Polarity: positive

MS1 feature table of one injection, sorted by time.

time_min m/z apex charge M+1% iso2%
10.73 281.072 1.1e1 - - -
10.76 111.977 1.1e1 - - -
10.76 118.972 8.4e0 - - -
10.76 252.876 7.1e0 - - -
10.76 199.198 6.6e0 - - -
10.78 113.021 1.2e1 - - -
10.78 144.976 1.1e1 - - -
10.78 100.156 5.1e0 - - -
10.80 187.941 2.2e1 - - -
10.80 147.941 1.4e1 - - -
10.80 128.965 1.4e1 - - -
10.80 181.941 1.1e1 - - -
10.81 153.138 8.4e0 - - -
10.81 100.058 5.1e0 - - -
10.83 182.977 2.0e1 - - -
10.83 111.527 1.6e1 - - -
10.83 109.975 8.1e0 - - -
10.83 100.104 6.4e0 - - -
10.85 102.513 1.1e1 - - -
10.85 100.340 2.6e0 - - -
10.87 245.900 1.9e1 - - -
10.87 119.968 1.3e1 - - -
10.87 183.937 1.2e1 - - -
10.87 126.976 8.1e0 - - -
10.88 137.974 2.9e1 - - -
10.88 100.968 2.0e1 - - -
10.88 112.969 1.9e1 - - -
10.90 114.973 1.7e1 - - -
10.90 106.911 6.7e0 - - -
10.92 223.079 1.1e1 - - -
10.92 135.938 4.1e0 - - -
10.93 147.947 2.6e1 - - -
10.93 125.975 1.9e1 - - -
10.93 281.074 1.5e1 - - -
10.93 391.311 1.4e1 - - -
10.93 196.012 5.6e0 - - -
10.93 100.837 4.1e0 - - -
10.95 108.972 1.0e1 - - -
10.97 100.964 1.8e1 - - -
10.97 179.005 1.5e1 - - -
10.97 109.978 1.3e1 - - -
10.97 224.003 1.0e1 - - -
10.97 100.366 5.1e0 - - -
10.98 291.906 1.4e1 - - -
10.98 112.964 1.3e1 - - -
10.98 102.975 6.1e0 - - -
11.00 102.516 1.3e1 - - -
11.00 144.973 7.1e0 - - -
11.02 186.931 9.9e0 - - -
11.02 179.081 7.1e0 - - -
11.04 154.980 1.5e1 - - -
11.04 250.887 1.0e1 - - -
11.04 100.087 7.7e0 - - -
11.04 282.238 4.1e0 - - -
11.05 121.969 5.1e0 - - -
11.09 124.968 9.1e0 - - -
11.09 153.141 8.1e0 - - -
11.10 185.937 1.2e1 - - -
11.12 140.965 2.5e1 - - -
11.12 245.898 2.3e1 - - -
11.12 182.972 2.0e1 - - -
11.12 297.108 1.7e1 - - -
11.12 128.964 1.2e1 - - -
11.12 100.436 7.1e0 - - -
11.12 171.160 7.1e0 - - -
11.14 186.994 3.1e1 - - -
11.14 187.937 2.8e1 - - -
11.14 108.521 1.2e1 - - -
11.14 153.974 1.2e1 - - -
11.14 102.511 1.0e1 - - -
11.14 110.027 7.1e0 - - -
11.14 100.451 6.4e0 - - -
11.14 183.971 6.1e0 - - -
11.15 291.911 1.2e1 - - -
11.15 174.978 4.5e0 - - -
11.17 108.523 1.3e1 - - -
11.17 133.940 1.1e1 - - -
11.17 128.039 7.1e0 - - -
11.19 157.001 1.1e1 - - -
11.19 109.519 8.1e0 - - -
11.19 126.975 5.1e0 - - -
11.21 103.971 9.6e0 - - -
11.21 153.138 9.1e0 - - -
11.21 260.912 6.1e0 - - -
11.22 241.901 1.8e1 - - -
11.22 250.885 1.5e1 - - -
11.22 185.940 1.4e1 - - -
11.22 391.318 1.3e1 - - -
11.22 116.980 9.1e0 - - -
11.24 130.973 9.7e0 - - -
11.26 297.107 1.4e1 - - -
11.26 272.906 9.1e0 - - -
11.26 248.880 6.1e0 - - -
11.31 181.942 1.2e1 - - -
11.31 520.376 1.0e1 - - -
11.31 108.973 9.1e0 - - -
11.31 100.470 8.1e0 - - -
11.31 158.015 8.1e0 - - -
11.31 102.098 5.1e0 - - -
11.34 245.898 1.8e1 - - -
11.34 154.976 1.8e1 - - -
11.34 313.926 9.1e0 - - -
11.36 100.967 1.9e1 - - -
11.36 112.524 9.1e0 - - -
11.38 250.878 1.1e1 - - -
11.38 111.975 7.1e0 - - -
11.39 187.938 2.6e1 - - -
11.39 171.162 8.1e0 - - -
11.39 149.036 7.1e0 - - -
11.41 135.980 1.6e1 - - -
11.41 124.971 1.3e1 - - -
11.41 183.935 9.1e0 - - -
11.41 176.964 6.1e0 - - -
11.41 188.994 4.1e0 - - -
11.43 246.891 7.1e0 - - -
11.44 116.976 1.5e1 - - -
11.46 211.447 8.1e0 - - -
11.48 185.938 1.9e1 - - -
11.48 391.305 1.4e1 - - -
11.48 146.971 9.1e0 - - -
11.48 106.915 7.1e0 - - -
11.49 183.941 1.5e1 - - -
11.49 102.516 1.1e1 - - -
11.49 112.527 1.1e1 - - -
11.51 153.969 1.3e1 - - -
11.53 170.104 4.1e0 - - -
11.55 182.977 2.9e1 - - -
11.55 102.096 5.1e0 - - -
11.56 140.962 2.5e1 - - -
11.56 149.943 1.4e1 - - -
11.56 147.941 1.3e1 - - -
11.56 313.928 1.2e1 - - -
11.56 102.974 5.1e0 - - -
11.58 111.528 2.3e1 - - -
11.58 181.939 1.5e1 - - -
11.58 291.910 1.0e1 - - -
11.58 109.520 7.1e0 - - -
11.60 109.981 1.1e1 - - -
11.60 112.968 1.0e1 - - -
11.60 149.034 8.1e0 - - -
11.60 224.002 7.1e0 - - -
11.61 102.016 6.1e0 - - -
11.63 241.900 2.1e1 - - -
11.63 189.940 1.1e1 - - -
11.63 295.907 7.1e0 - - -
11.65 103.971 1.1e1 - - -
11.65 282.294 5.1e0 - - -
11.66 108.521 1.0e1 - - -
11.68 153.136 1.2e1 - - -
11.68 179.082 5.1e0 - - -
11.70 154.980 1.7e1 - - -
11.70 267.921 8.2e0 - - -
11.70 293.896 7.1e0 - - -
11.70 179.010 6.1e0 - - -
11.72 114.970 1.8e1 - - -
11.72 131.985 3.0e0 - - -
11.73 116.976 1.1e1 - - -
11.73 124.977 8.1e0 - - -
11.75 125.977 1.4e1 - - -
11.77 119.967 1.4e1 - - -
11.77 153.972 1.2e1 - - -
11.77 171.160 7.1e0 - - -
11.78 102.099 9.1e0 - - -
11.78 223.081 5.1e0 - - -
11.80 154.977 1.5e1 - - -
11.80 178.999 7.1e0 - - -
11.83 112.529 5.1e0 - - -
11.85 149.943 1.3e1 - - -
11.87 146.963 7.1e0 - - -
11.89 186.940 1.4e1 - - -
11.89 128.962 7.0e0 - - -
11.90 250.879 1.5e1 - - -
11.90 124.970 1.3e1 - - -
11.90 102.513 1.1e1 - - -
11.90 189.936 8.0e0 - - -
11.90 289.863 6.1e0 - - -
11.92 405.167 8.1e0 - - -
11.94 182.972 1.9e1 - - -
11.94 140.960 1.2e1 - - -
11.95 245.901 1.8e1 - - -
11.97 113.023 9.1e0 - - -
11.99 241.897 2.1e1 - - -
11.99 111.527 1.7e1 - - -
11.99 282.297 1.5e1 - - -
11.99 616.499 1.1e1 - - -
11.99 100.478 8.1e0 - - -
12.00 100.966 2.5e1 - - -
12.00 135.983 2.4e1 - - -
12.00 137.978 1.8e1 - - -
12.00 108.523 1.5e1 - - -
12.00 103.971 8.1e0 - - -
12.00 267.914 7.1e0 - - -
12.02 185.933 1.2e1 - - -
12.02 284.925 1.2e1 - - -
12.02 106.916 9.1e0 - - -
12.02 398.409 7.7e0 - - -
12.06 187.939 2.0e1 - - -
12.07 108.971 1.2e1 - - -
12.09 484.413 3.0e1 - - -
12.09 423.363 7.1e0 - - -
